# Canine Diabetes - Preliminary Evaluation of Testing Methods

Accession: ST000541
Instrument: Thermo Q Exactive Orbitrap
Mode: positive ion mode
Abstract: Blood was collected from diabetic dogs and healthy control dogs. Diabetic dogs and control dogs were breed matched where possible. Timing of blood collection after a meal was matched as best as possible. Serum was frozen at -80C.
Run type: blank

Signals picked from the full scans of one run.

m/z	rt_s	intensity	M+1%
89.0080	640	1.6e5	-
102.1410	641	7.1e4	-
214.1794	641	2.0e5	14
101.9256	641	7.0e4	-
236.1615	641	2.1e5	-
83.5168	641	2.0e5	-
73.5315	641	1.2e5	-
250.1770	641	7.2e4	-
82.0221	642	5.7e5	-
210.1846	642	4.1e5	16
79.0177	642	1.6e5	-
90.5038	643	9.1e4	-
676.4816	643	7.2e4	-
232.1900	643	1.1e5	-
74.0600	643	4.2e5	-
558.4199	643	2.1e5	30
74.0600	644	4.2e5	-
102.0061	644	2.9e5	-
83.5168	644	1.9e5	-
541.3932	644	7.2e4	-
563.3746	644	7.4e4	-
201.1480	644	6.9e4	-
82.5184	645	7.7e4	-
102.0607	645	2.8e5	-
88.0756	645	2.9e5	-
102.1415	646	7.1e4	-
91.5044	646	2.6e5	-
73.5316	646	1.4e5	-
151.1114	646	1.1e5	-
261.1089	646	9.2e4	-
82.0220	646	5.1e5	-
82.5371	646	2.7e5	-
109.0647	646	7.4e4	-
89.0080	647	1.8e5	-
103.5316	647	1.0e5	-
82.0190	647	1.0e5	-
233.1892	647	7.8e4	-
82.0221	647	5.2e5	-
91.5044	648	2.6e5	-
83.5168	648	2.4e5	-
90.0084	648	9.2e4	-
102.1412	648	7.0e4	-
327.1402	648	6.6e4	-
156.0417	648	7.6e4	-
73.5316	650	1.5e5	-
70.0124	650	5.2e5	-
467.0935	650	8.0e4	-
82.0221	650	5.2e5	-
102.0059	650	2.9e5	-
90.5032	650	6.8e4	-
427.2654	651	7.8e4	-
83.5168	651	2.1e5	-
92.5223	651	2.9e5	-
104.5318	652	1.5e5	-
89.0080	652	1.9e5	-
102.1430	652	8.6e4	-
83.5168	652	2.0e5	-
101.9251	652	9.2e4	-
202.2159	653	1.4e5	-
102.1409	653	1.0e5	-
251.1614	653	7.4e4	-
82.0221	653	5.0e5	-
467.0937	653	9.9e4	-
163.0748	654	1.3e5	-
83.5168	655	1.9e5	-
262.1123	655	8.5e4	-
91.5044	655	3.4e5	-
261.1089	655	5.2e5	-
89.0080	655	2.0e5	-
239.1270	655	1.1e5	-
223.1687	655	6.7e4	-
82.0221	656	5.3e5	-
99.0138	656	1.7e5	-
154.0128	656	6.7e4	-
348.2734	657	2.7e5	19
139.1114	657	1.6e5	-
163.1113	657	1.3e5	-
410.2203	657	1.1e5	-
236.1106	657	1.0e5	-
218.1382	657	9.0e4	-
95.0438	657	3.2e5	-
235.1133	657	1.9e5	37
213.5999	657	1.4e5	-
133.1008	657	7.2e4	-
234.1130	657	1.2e5	29
185.0994	657	6.9e4	-
89.0080	657	1.8e5	-
207.1358	658	8.7e4	-
82.0220	658	4.9e5	-
366.2841	658	1.9e5	19
83.5168	658	1.9e5	-
82.5371	659	2.7e5	-
83.5168	659	2.1e5	-
103.0314	659	4.2e5	-
91.5044	659	3.4e5	-
73.5316	659	1.5e5	-
231.1583	659	1.4e5	-
349.2573	659	8.3e4	-
82.0221	659	5.4e5	-
102.0064	659	3.0e5	-
371.2394	659	1.5e5	-
176.0829	659	1.1e5	-
89.0081	659	2.0e5	-
387.2727	660	1.5e5	25
91.0083	660	7.5e4	-
70.0124	660	5.7e5	-
102.0077	661	2.7e5	-
89.0081	661	2.2e5	-
82.0220	661	5.0e5	-
82.0221	662	5.5e5	-
163.0749	662	1.8e5	-
239.1271	662	3.3e5	15
180.0673	662	9.3e4	-
163.0387	663	2.5e5	-
222.1189	663	3.5e5	-
195.0648	663	1.4e5	-
91.0083	663	6.8e4	-
203.9825	664	6.9e4	-
102.0649	664	6.7e4	-
295.2260	664	5.8e5	23
284.9604	664	4.9e5	7
74.0600	664	4.2e5	-
348.2735	664	4.1e5	17
235.1134	664	2.3e5	33
288.9543	664	1.5e5	-
327.1405	664	1.4e5	-
197.6251	664	1.3e5	-
214.6001	664	9.6e4	-
350.2197	664	7.2e4	-
101.9259	664	7.2e4	-
102.0080	664	2.3e5	-
213.5999	664	2.2e5	22
410.2199	664	9.4e4	-
202.9836	664	8.7e4	-
223.4972	664	8.4e4	-
79.0178	664	1.7e5	-
234.1130	664	8.6e4	-
94.5456	665	2.5e5	-
236.1110	665	8.6e4	-
211.1322	665	8.3e4	-
222.6205	665	7.6e4	-
195.1739	665	3.1e5	20
213.1843	665	9.3e4	-
406.2872	665	1.5e5	-
177.1634	665	1.5e5	19
73.5316	665	1.3e5	-
235.1665	665	8.0e4	-
242.6322	665	8.0e4	-
217.1794	665	9.1e4	-
181.1584	665	7.5e4	-
621.4172	665	7.3e4	45
343.1871	666	7.4e4	-
83.5168	666	1.9e5	-
599.4349	666	8.2e4	-
616.4620	666	2.1e5	41
102.0062	667	2.8e5	-
83.5168	667	1.9e5	-
102.0638	667	1.6e5	-
163.1113	668	4.1e5	11
83.5168	668	1.9e5	-
88.5089	668	8.3e4	-
70.0125	668	5.5e5	-
89.0080	668	2.1e5	-
172.1691	668	1.3e5	-
82.0221	668	5.3e5	-
91.5044	668	4.1e5	-
73.5316	669	1.5e5	-
82.0191	669	1.1e5	-
160.5270	669	6.6e4	-
95.0438	670	3.0e5	-
325.0255	670	6.8e4	-
181.0403	670	5.0e5	22
223.0630	670	1.6e5	-
157.1220	670	2.7e5	13
70.0124	671	5.3e5	-
83.5168	671	2.1e5	-
91.5044	672	3.6e5	-
102.0069	672	2.9e5	-
92.5223	672	2.7e5	-
73.5316	672	1.4e5	-
74.0600	672	4.4e5	-
82.0221	672	5.3e5	-
91.5043	672	3.7e5	-
129.5548	673	7.7e4	-
83.5168	673	1.7e5	-
99.0138	673	1.5e5	-
82.5371	673	2.7e5	-
89.0080	673	2.2e5	-
183.1375	673	1.6e5	-
82.0220	673	5.3e5	-
91.5044	673	4.5e5	-
89.0080	674	2.3e5	-
99.0137	674	1.4e5	-
70.0124	675	5.4e5	-
82.0220	675	5.2e5	-
83.5167	675	1.8e5	-
73.5316	675	1.6e5	-
92.5031	675	8.8e4	-
168.0854	675	1.8e5	-
102.1411	676	8.2e4	-
215.1636	676	4.5e5	16
83.5167	676	1.9e5	-
197.1530	676	2.3e5	-
101.9253	676	8.0e4	-
188.5983	676	7.8e4	-
195.1738	676	6.8e4	-
124.5434	676	3.3e5	-
89.0081	677	2.4e5	-
195.5882	677	9.0e4	-
269.1907	677	7.8e4	-
99.0138	677	1.8e5	-
201.1118	677	9.3e4	-
88.0756	678	2.9e5	-
266.1508	678	1.8e5	-
273.2528	678	2.4e5	-
79.0177	678	1.5e5	-
252.1833	678	1.2e5	-
83.5168	679	1.8e5	-
102.0621	679	2.5e5	-
89.0080	679	2.5e5	-
174.6012	679	5.7e5	-
268.1874	679	4.8e5	-
193.1583	679	1.8e5	-
195.1142	679	1.1e5	-
90.0084	679	9.3e4	-
154.0879	679	9.0e4	-
83.5168	680	1.8e5	-
175.1476	680	7.9e4	-
82.0221	680	5.0e5	-
89.0080	680	2.4e5	-
175.1030	680	1.1e5	-
182.5874	680	7.0e4	-
211.1687	681	2.7e5	-
229.1793	681	1.1e5	-
82.5371	681	2.4e5	-
79.0177	681	1.3e5	-
83.5167	681	1.4e5	-
225.1954	682	2.7e5	16
131.5522	682	1.6e5	-
73.5316	682	1.4e5	-
111.0525	682	7.7e4	-
70.0124	682	5.3e5	-
91.5044	682	4.7e5	-
83.5168	682	1.9e5	-
102.1414	683	7.1e4	-
331.2469	683	2.6e5	18
82.0221	683	5.1e5	-
163.0930	683	1.8e5	-
205.6138	683	9.5e4	-
205.1793	683	7.4e4	-
226.1268	683	6.9e4	-
183.6065	683	8.9e4	-
353.2296	683	7.5e4	-
313.2365	683	7.5e4	-
83.5168	684	1.8e5	-
181.1219	684	1.2e5	-
89.0081	684	2.7e5	-
223.0957	684	9.0e4	-
110.9906	684	7.3e4	-
89.0080	685	2.4e5	-
91.5044	685	4.4e5	-
376.2009	685	2.8e5	27
88.0756	685	2.7e5	-
166.0861	685	2.1e5	-
83.5168	685	1.7e5	-
70.0124	686	5.2e5	-
73.5316	686	1.5e5	-
317.1949	686	1.5e5	24
102.0651	686	7.0e4	-
674.5039	687	1.4e5	-
342.1008	687	1.2e5	-
220.5629	687	8.1e4	-
79.0178	687	1.4e5	-
99.0137	687	1.7e5	-
70.0124	688	4.9e5	-
89.0081	688	2.5e5	-
73.5315	688	1.2e5	-
82.0221	688	5.3e5	-
424.3258	688	3.0e5	23
429.2813	689	1.4e5	-
407.2993	689	1.2e5	-
88.5089	689	9.4e4	-
83.5168	689	1.8e5	-
172.1691	689	1.2e5	-
74.0964	689	2.2e5	-
102.0064	689	2.7e5	-
110.9892	689	8.8e4	-
91.5044	690	5.1e5	-
83.5168	690	1.9e5	-
92.5031	690	8.2e4	-
227.1633	690	1.1e5	-
82.0221	690	4.7e5	-
245.1740	690	1.4e5	-
183.0904	690	9.9e4	-
343.2944	690	8.3e4	-
111.0522	691	9.5e4	-
251.1264	691	8.5e4	-
255.1563	691	7.1e4	-
73.5316	691	1.3e5	-
195.1374	691	1.1e5	-
102.0058	691	2.5e5	-
70.0124	692	4.8e5	-
151.0750	692	4.0e5	-
89.0081	692	2.8e5	-
83.5168	692	1.7e5	-
89.0081	692	2.7e5	-
83.5168	693	1.8e5	-
197.1530	693	1.8e5	-
123.0450	693	1.2e5	-
174.6012	693	6.8e4	-
82.0221	693	5.0e5	-
240.1949	693	8.0e4	-
293.1079	693	7.8e4	-
169.1582	693	3.7e5	-
262.1768	693	1.2e5	-
272.2210	693	9.3e4	-
89.0081	694	2.8e5	-
229.1427	694	7.4e4	-
82.5371	694	2.3e5	-
95.0438	694	2.9e5	-
73.5316	694	1.5e5	-
83.5168	695	1.7e5	-
137.1321	696	1.4e5	18
73.5316	696	1.2e5	-
306.2630	696	9.4e4	-
89.0081	696	2.7e5	-
114.5581	696	8.6e4	-
83.5168	697	2.0e5	-
92.5030	697	8.2e4	-
88.5088	697	9.2e4	-
70.0124	697	4.6e5	-
92.5222	697	2.1e5	-
221.1162	697	8.5e4	-
82.0221	698	4.6e5	-
99.0137	698	1.7e5	-
141.0712	698	9.4e4	-
73.5315	698	1.3e5	-
369.1931	698	7.7e4	-
165.0908	698	6.9e4	-
165.1272	698	6.6e4	-
226.6287	698	1.2e5	-
215.5979	698	8.5e4	-
129.5548	698	7.2e4	-
348.2734	698	1.9e5	25
214.6002	698	1.6e5	-
83.5168	698	1.7e5	-
213.5999	698	1.7e5	28
197.6252	698	9.3e4	-
211.1322	699	8.4e4	-
255.1583	699	1.3e5	-
123.5449	699	1.1e5	-
70.0124	699	4.7e5	-
226.1269	699	4.6e5	-
102.1411	699	8.0e4	-
185.0994	700	1.1e5	-
225.1479	700	2.0e5	14
101.9254	700	7.5e4	-
387.1665	700	7.1e4	-
73.5316	700	1.4e5	-
83.5168	700	1.9e5	-
99.0137	701	1.8e5	-
92.5031	701	1.0e5	-
82.0221	701	4.6e5	-
89.0081	701	3.2e5	-
73.5316	701	1.5e5	-
102.0060	702	2.8e5	-
333.2620	702	6.7e4	-
70.0124	702	4.1e5	-
89.0081	702	3.1e5	-
82.0221	703	4.4e5	-
247.1296	704	9.2e4	-
70.0124	704	4.8e5	-
83.5168	704	1.7e5	-
92.5030	704	1.0e5	-
92.5223	704	2.3e5	-
89.0080	705	2.9e5	-
83.5167	706	1.6e5	-
102.0076	706	2.6e5	-
213.1479	706	2.5e5	7
295.1891	706	7.7e4	-
79.0177	706	1.1e5	-
217.1046	707	1.0e5	-
82.0221	707	4.9e5	-
102.0061	707	2.8e5	-
110.9887	707	1.1e5	-
89.0081	708	3.5e5	-
837.2552	708	1.2e5	38
70.0124	708	4.3e5	-
95.0437	708	2.7e5	-
83.5168	708	1.8e5	-
327.2154	708	1.0e5	-
172.1691	708	6.8e4	-
299.1842	708	8.1e4	-
111.0538	709	8.5e4	-
83.5168	709	1.8e5	-
123.5502	710	7.8e4	-
88.5089	711	1.1e5	-
209.1530	711	2.4e5	16
82.0191	711	1.0e5	-
225.1843	712	7.1e4	-
